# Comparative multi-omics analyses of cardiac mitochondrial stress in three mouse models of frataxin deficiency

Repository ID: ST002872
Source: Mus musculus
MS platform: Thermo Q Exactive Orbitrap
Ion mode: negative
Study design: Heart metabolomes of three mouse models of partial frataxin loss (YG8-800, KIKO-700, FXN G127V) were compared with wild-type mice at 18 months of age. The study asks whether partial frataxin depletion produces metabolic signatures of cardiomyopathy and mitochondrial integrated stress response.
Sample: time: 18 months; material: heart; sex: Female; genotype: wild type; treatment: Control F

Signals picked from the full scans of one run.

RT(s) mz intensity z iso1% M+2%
40 82.030 1.6e4 - - -
42 125.900 3.6e4 - - -
42 201.077 1.5e4 - - -
42 107.956 1.5e4 - - -
42 207.030 1.5e4 - - -
43 119.025 2.4e4 - - -
43 149.977 1.8e4 - - -
43 183.102 1.5e4 - - -
44 160.051 1.9e4 - - -
44 187.051 1.5e4 - - -
46 125.900 3.3e4 - - -
46 209.057 2.0e4 - - -
46 150.004 2.0e4 - - -
46 160.025 1.7e4 - - -
46 303.037 1.6e4 - - -
47 269.212 1.6e4 - - -
48 194.082 1.7e4 - - -
48 175.061 1.5e4 - - -
48 170.028 1.4e4 - - -
50 157.014 1.9e4 - - -
50 221.024 1.7e4 - - -
51 116.080 1.5e4 - - -
52 218.103 1.7e4 - - -
54 119.025 2.3e4 - - -
54 83.014 1.7e4 - - -
54 171.077 1.6e4 - - -
55 141.019 5.5e4 - - -
55 151.008 1.7e4 - - -
56 125.900 3.5e4 - - -
56 219.041 1.8e4 - - -
56 128.040 1.7e4 - - -
56 95.014 1.6e4 - - -
56 132.868 1.6e4 - - -
57 85.004 3.2e4 - - -
57 120.045 1.7e4 - - -
59 213.150 1.7e4 - - -
59 155.082 1.5e4 - - -
59 132.057 1.5e4 - - -
60 121.041 5.2e4 - - -
60 177.048 2.1e4 - - -
60 122.036 1.5e4 - - -
61 149.988 8.7e4 - - -
61 109.000 4.5e4 - - -
61 149.945 3.9e4 - - -
61 82.030 1.7e4 - - -
63 195.077 1.9e4 - - -
64 166.026 1.7e4 - - -
67 207.030 1.7e4 - - -
67 194.082 1.4e4 - - -
68 119.025 2.2e4 - - -
68 249.149 1.4e4 - - -
69 177.048 2.3e4 - - -
69 211.097 1.5e4 - - -
69 303.037 1.5e4 - - -
69 175.040 1.4e4 - - -
71 125.900 3.4e4 - - -
71 203.046 1.7e4 - - -
71 150.004 1.7e4 - - -
71 128.040 1.5e4 - - -
71 186.933 1.4e4 - - -
72 179.902 2.0e4 - - -
72 150.044 1.9e4 - - -
75 177.032 3.8e4 - - -
75 177.034 1.9e4 - - -
77 195.030 1.7e4 - - -
78 125.007 1.8e4 - - -
78 154.034 1.6e4 - - -
78 187.072 1.6e4 - - -
78 132.868 1.6e4 - - -
78 137.892 1.5e4 - - -
78 232.046 1.5e4 - - -
78 169.014 1.4e4 - - -
80 118.969 2.1e4 - - -
80 130.060 2.0e4 - - -
80 128.040 1.8e4 - - -
81 119.976 1.9e4 - - -
81 148.970 1.8e4 - - -
81 183.102 1.5e4 - - -
81 197.082 1.5e4 - - -
82 155.001 1.6e5 - - -
82 166.993 1.6e4 - - -
84 112.056 1.9e4 - - -
84 83.014 1.7e4 - - -
85 170.010 1.7e4 - - -
85 117.075 1.7e4 - - -
85 128.040 1.6e4 - - -
85 138.067 1.5e4 - - -
86 109.001 4.1e4 - - -
86 212.056 1.8e4 - - -
86 173.057 1.6e4 - - -
86 192.991 1.6e4 - - -
88 121.041 4.1e4 - - -
88 131.054 1.7e4 - - -
88 151.008 1.6e4 - - -
89 124.007 7.3e4 - - -
89 125.900 3.7e4 - - -
89 211.134 1.6e4 - - -
90 174.019 1.5e4 - - -
92 148.970 2.1e4 - - -
92 145.025 1.4e4 - - -
